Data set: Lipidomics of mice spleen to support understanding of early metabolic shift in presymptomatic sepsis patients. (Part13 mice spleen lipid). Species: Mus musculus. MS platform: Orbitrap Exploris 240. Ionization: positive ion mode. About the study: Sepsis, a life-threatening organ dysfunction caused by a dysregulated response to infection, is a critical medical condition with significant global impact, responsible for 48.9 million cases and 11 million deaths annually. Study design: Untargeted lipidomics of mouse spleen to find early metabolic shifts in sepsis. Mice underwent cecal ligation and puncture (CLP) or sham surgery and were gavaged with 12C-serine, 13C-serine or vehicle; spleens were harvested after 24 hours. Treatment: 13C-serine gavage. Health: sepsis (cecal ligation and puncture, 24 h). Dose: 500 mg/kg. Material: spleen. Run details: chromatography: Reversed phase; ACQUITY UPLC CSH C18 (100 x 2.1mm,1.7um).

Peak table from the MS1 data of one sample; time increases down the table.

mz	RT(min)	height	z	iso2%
758.222	14.30	2.2e5	-	-
964.215	14.30	2.2e5	2	-
245.100	14.30	1.8e5	-	-
556.442	14.31	2.6e5	-	-
1039.267	14.31	2.5e5	-	-
625.237	14.31	2.0e5	-	-
744.670	14.31	1.9e5	-	-
800.655	14.32	2.9e5	1	-
770.256	14.32	2.2e5	-	-
744.593	14.33	1.2e6	1	20
1187.358	14.33	9.7e5	1	-
1186.359	14.33	8.0e5	-	-
749.548	14.33	7.5e5	-	-
1010.324	14.33	5.6e5	1	86
765.522	14.33	3.2e5	-	-
950.285	14.33	2.7e5	1	67
774.357	14.34	5.6e5	1	-
772.623	14.34	3.4e5	-	-
1280.307	14.34	2.5e5	1	-
784.665	14.34	1.8e5	-	-
580.602	14.36	2.3e5	-	-
1161.283	14.36	2.1e5	1	-
728.569	14.36	1.7e5	-	-
629.549	14.37	3.4e5	1	-
707.704	14.38	1.8e6	1	21
772.274	14.38	9.3e5	1	61
1318.232	14.38	9.2e5	1	59
870.695	14.38	8.1e5	1	18
735.735	14.38	2.9e5	1	-
749.750	14.38	2.6e5	-	-
732.582	14.38	1.9e5	-	-
692.665	14.38	1.8e5	-	-
738.597	14.38	1.7e5	-	-
693.689	14.39	5.5e5	1	-
1480.241	14.39	3.6e5	-	-
1472.340	14.39	3.5e5	-	-
706.682	14.39	3.1e5	-	-
1356.253	14.39	2.2e5	-	-
1282.373	14.39	2.0e5	-	-
1280.369	14.39	2.0e5	-	-
695.703	14.40	1.8e6	1	17
604.603	14.40	1.5e6	1	16
892.244	14.40	1.5e6	1	72
794.687	14.40	4.9e5	1	-
660.570	14.40	4.3e5	1	-
1177.211	14.40	4.1e5	1	72
1232.274	14.40	3.2e5	1	107
681.689	14.40	2.7e5	1	-
1354.257	14.40	2.3e5	-	-
657.586	14.40	2.0e5	-	-
850.654	14.41	4.4e5	1	67
902.665	14.41	1.8e5	-	-
1306.398	14.41	1.6e5	-	-
1333.222	14.42	2.4e5	-	-
1249.329	14.42	2.2e5	1	-
906.259	14.43	1.8e6	-	-
907.260	14.43	1.7e6	1	43
1262.355	14.43	9.9e5	1	-
817.715	14.43	4.8e5	1	-
656.583	14.43	4.0e5	-	-
660.488	14.43	1.9e5	-	-
288.922	14.44	7.7e5	-	-
1477.243	14.44	5.8e5	1	90
1126.392	14.44	4.1e5	-	-
1112.338	14.44	4.0e5	1	-
440.358	14.44	3.1e5	-	-
818.263	14.44	2.8e5	-	-
1085.307	14.44	2.6e5	-	-
540.447	14.44	2.5e5	-	-
528.411	14.44	2.4e5	-	-
566.570	14.44	2.4e5	-	-
674.644	14.44	2.2e5	-	-
536.165	14.44	2.1e5	-	-
781.583	14.44	1.8e5	-	-
587.548	14.44	1.6e5	-	-
788.479	14.44	1.6e5	-	-
1369.166	14.45	1.8e6	1	82
1390.310	14.45	1.7e6	1	84
1370.604	14.45	1.5e6	1	-
1409.410	14.45	1.3e6	-	-
1368.165	14.45	1.3e6	-	-
1389.308	14.45	1.2e6	-	-
1368.604	14.45	9.8e5	-	-
1369.560	14.45	9.2e5	-	-
1395.399	14.45	8.2e5	-	-
1333.345	14.45	7.1e5	1	88
1369.102	14.45	6.6e5	2	-
359.029	14.45	6.1e5	-	-
299.062	14.45	5.2e5	-	-
1127.391	14.45	5.1e5	1	76
355.070	14.45	4.8e5	-	-
1353.360	14.45	4.6e5	1	-
268.978	14.45	4.5e5	-	-
1373.600	14.45	4.3e5	-	-
1384.395	14.45	3.6e5	1	-
1439.459	14.45	3.6e5	1	-
820.260	14.45	3.5e5	-	-
432.280	14.45	2.9e5	-	-
1102.213	14.45	2.6e5	1	-
759.226	14.45	2.4e5	3	-
1470.454	14.45	2.4e5	-	-
342.602	14.45	2.3e5	-	-
892.543	14.45	2.3e5	-	-
342.103	14.45	2.3e5	-	-
554.176	14.45	2.2e5	-	-
342.339	14.45	2.2e5	-	-
629.196	14.45	2.1e5	-	-
598.453	14.45	2.0e5	-	-
332.331	14.45	2.0e5	-	-
514.395	14.45	1.9e5	-	-
776.233	14.45	1.9e5	-	-
699.256	14.45	1.9e5	-	-
700.427	14.45	1.8e5	-	-
354.285	14.45	1.7e5	-	-
203.086	14.46	5.9e5	-	-
1476.241	14.46	3.9e5	-	-
1099.357	14.46	3.7e5	-	-
203.081	14.46	3.4e5	-	-
819.263	14.46	3.2e5	-	-
1307.402	14.46	2.8e5	-	-
740.221	14.46	2.6e5	3	-
760.223	14.46	2.4e5	-	-
703.214	14.46	2.3e5	-	-
898.173	14.46	2.1e5	-	-
342.852	14.46	2.1e5	-	-
712.645	14.46	1.8e5	-	-
342.589	14.46	1.8e5	-	-
950.285	14.46	1.7e5	-	-
238.099	14.46	1.6e5	-	-
512.416	14.47	3.0e5	-	-
1084.304	14.47	2.4e5	-	-
344.228	14.47	2.4e5	-	-
424.363	14.47	2.3e5	-	-
1100.213	14.47	2.3e5	-	-
521.328	14.47	2.1e5	-	-
520.333	14.47	1.9e5	-	-
658.510	14.47	1.8e5	-	-
1192.261	14.47	1.8e5	-	-
564.359	14.47	1.8e5	-	-
796.699	14.47	1.7e5	-	-
1101.212	14.48	2.7e5	-	-
936.568	14.48	2.1e5	-	-
829.716	14.50	3.1e5	-	-
1041.246	14.52	3.9e5	1	59
1040.245	14.52	3.5e5	-	-
1235.364	14.53	2.9e5	1	-
1311.300	14.53	2.7e5	1	33
1299.369	14.53	2.3e5	1	-
1325.322	14.54	1.9e6	-	-
1295.285	14.54	3.2e5	1	75
592.676	14.55	1.7e6	1	-
1308.300	14.55	2.9e5	1	-
1368.274	14.55	1.9e5	1	-
962.322	14.56	5.8e5	1	77
723.734	14.56	3.7e5	1	-
1326.322	14.57	1.2e6	1	33
672.627	14.57	1.1e6	1	27
845.277	14.57	3.5e5	1	40
1322.323	14.58	1.9e6	1	-
890.319	14.58	1.9e6	1	64
844.276	14.58	3.8e5	-	-
624.628	14.58	3.8e5	-	-
569.434	14.58	3.2e5	-	-
1361.310	14.58	3.1e5	-	-
625.632	14.58	2.7e5	-	-
869.147	14.58	2.2e5	-	-
463.131	14.58	2.0e5	-	-
689.605	14.58	1.7e5	-	-
646.611	14.58	1.7e5	-	-
817.608	14.58	1.6e5	-	-
1217.402	14.59	1.4e6	1	64
1230.404	14.59	1.3e6	1	96
1216.400	14.59	1.1e6	-	-
1229.400	14.59	7.4e5	-	-
1189.551	14.59	3.4e5	-	-
1215.382	14.59	3.3e5	-	-
839.623	14.59	2.1e5	1	-
1354.334	14.59	2.0e5	1	-
724.534	14.59	1.8e5	-	-
1131.332	14.61	4.5e5	1	48
832.278	14.62	4.2e5	1	69
1130.330	14.62	3.2e5	-	-
1248.338	14.62	2.2e5	1	89
1235.324	14.62	1.7e5	1	-
1204.313	14.63	1.4e6	1	-
1262.362	14.63	1.3e6	1	100
1260.378	14.63	4.3e5	1	-
662.645	14.63	1.7e5	-	-
1382.416	14.64	1.6e5	1	-
1084.346	14.65	3.3e5	1	95
636.629	14.66	1.6e6	1	15
658.611	14.66	1.3e6	1	14
1057.277	14.66	1.0e6	1	60
1056.277	14.66	9.7e5	-	-
618.619	14.66	5.3e5	1	-
709.719	14.66	4.5e5	1	-
1061.275	14.66	2.3e5	-	-
716.437	14.66	1.9e5	-	-
610.184	14.66	1.7e5	-	-
1443.165	14.67	9.2e5	1	79
